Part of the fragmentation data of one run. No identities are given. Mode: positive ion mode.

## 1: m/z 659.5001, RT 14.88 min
337.256/19,336.253/85,325.256/21,324.253/100
318.242/3,172.060/4,154.049/10,128.070/8

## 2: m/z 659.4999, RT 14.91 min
337.256/18,336.253/84,325.256/22,324.253/100
318.242/3,172.060/3,154.049/12,128.070/8

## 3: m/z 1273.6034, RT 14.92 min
1273.603/11,640.286/6,639.283/16,638.309/36
637.305/100,582.246/12,581.242/36

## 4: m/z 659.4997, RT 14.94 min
337.257/17,336.253/73,325.256/21,324.253/100
318.243/3,172.060/3,154.049/9,128.070/8

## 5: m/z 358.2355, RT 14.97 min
358.235/100,356.315/5,154.050/5,104.071/31

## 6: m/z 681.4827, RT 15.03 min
678.543/5,524.511/3,523.510/5,359.238/23
358.235/100,356.316/5,347.239/22,346.235/93
324.253/5,184.073/4,104.071/5

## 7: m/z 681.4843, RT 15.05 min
678.543/5,523.510/6,359.238/22,358.235/100
356.316/3,347.238/21,346.235/99,324.254/4
184.073/5,104.070/4

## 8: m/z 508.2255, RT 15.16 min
508.225/14,506.227/13,119.088/5,118.086/100
91.055/3

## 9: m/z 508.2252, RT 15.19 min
508.225/15,506.226/12,119.088/7,118.086/100
93.070/3,91.054/4

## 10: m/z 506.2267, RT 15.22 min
506.226/14,119.088/5,118.086/100,117.069/3

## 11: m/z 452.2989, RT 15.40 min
452.298/100,450.319/33,392.316/12,126.053/6
104.070/15

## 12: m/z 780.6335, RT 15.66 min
523.509/3,424.330/4,423.328/25,422.324/100
415.188/3,185.076/4,184.073/85

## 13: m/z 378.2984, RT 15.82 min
378.298/100,154.049/3

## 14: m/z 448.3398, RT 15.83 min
448.340/100,104.071/3

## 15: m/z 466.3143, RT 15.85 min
466.314/100,464.320/6,386.268/7,154.049/13
140.070/5,128.071/10,126.053/7

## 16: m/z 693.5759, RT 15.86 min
361.254/6,360.251/37,357.319/24,356.316/100
339.273/3,338.269/8,184.073/8,118.086/4
105.074/4,104.071/91

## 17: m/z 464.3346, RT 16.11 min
464.335/100,463.353/3

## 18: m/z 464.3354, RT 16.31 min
464.335/100,462.356/59

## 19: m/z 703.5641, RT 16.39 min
353.288/22,352.285/100,184.073/17

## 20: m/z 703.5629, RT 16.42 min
353.288/23,352.285/100,184.073/18

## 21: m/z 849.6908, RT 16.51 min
438.346/4,437.343/26,436.340/100,184.073/46

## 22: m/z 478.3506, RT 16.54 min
478.350/100,476.334/6,475.387/4,104.071/3

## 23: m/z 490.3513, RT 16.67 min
490.351/100,443.355/9,442.353/18,383.334/6
382.331/19,104.071/32

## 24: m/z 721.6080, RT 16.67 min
374.267/10,372.338/3,371.335/23,370.332/89
352.285/3,184.073/49,105.074/4,104.071/100

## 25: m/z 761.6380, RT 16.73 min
758.607/3,393.317/21,392.314/84,185.077/5
184.073/100,168.079/4,125.000/3

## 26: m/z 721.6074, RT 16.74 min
719.578/4,718.574/6,579.536/3,374.267/13
371.335/12,370.332/57,352.285/4,185.077/6
184.073/100,125.000/3,104.071/61

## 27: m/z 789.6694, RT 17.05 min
408.336/3,407.333/26,406.330/100,185.077/5
184.073/49

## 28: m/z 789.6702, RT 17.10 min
408.337/3,407.333/25,406.329/100,185.077/4
184.073/43

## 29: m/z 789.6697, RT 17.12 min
408.336/3,407.333/24,406.329/100,184.073/30

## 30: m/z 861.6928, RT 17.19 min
480.358/5,479.354/28,478.350/100,184.073/18

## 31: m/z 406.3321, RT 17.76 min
406.332/100,172.061/15,166.086/4,154.050/30
140.071/12,128.071/15

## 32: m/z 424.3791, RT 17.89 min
424.378/19,392.351/4,119.090/5,118.086/100
104.071/11

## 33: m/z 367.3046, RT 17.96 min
367.304/98,350.350/37,349.347/100,331.336/29
152.071/45,140.071/37,135.116/28,126.055/76
121.101/31,111.080/36,109.102/30,97.101/50
97.065/28,95.086/47,83.086/41,69.071/31

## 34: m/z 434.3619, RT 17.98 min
434.361/100

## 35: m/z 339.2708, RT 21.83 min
339.273/100,337.258/19,321.314/26,266.172/41
166.085/21,154.050/13,152.071/36,140.071/40
128.070/23,126.055/62,114.055/21,95.085/16

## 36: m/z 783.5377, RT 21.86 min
524.512/13,523.509/35,185.076/5,184.073/100
168.078/14,85.101/4,71.086/4

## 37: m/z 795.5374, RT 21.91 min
538.529/4,537.526/12,536.540/11,535.509/11
185.076/4,184.073/100,168.078/4,124.999/3

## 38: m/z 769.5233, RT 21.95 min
510.496/19,509.492/46,185.077/5,184.072/100
168.078/42,85.101/7

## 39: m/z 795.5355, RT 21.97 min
538.528/6,537.526/18,536.540/17,535.509/17
185.076/5,184.073/100,85.101/3

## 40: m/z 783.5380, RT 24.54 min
524.511/10,523.508/28,185.076/5,184.072/100
168.078/18

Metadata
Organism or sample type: Melophlus (sponge)
Setting: Guam
Method: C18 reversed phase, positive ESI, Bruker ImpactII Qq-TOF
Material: frozen sponge tissue
Extract: dichloromethane-methanol (1:1)
Dataset: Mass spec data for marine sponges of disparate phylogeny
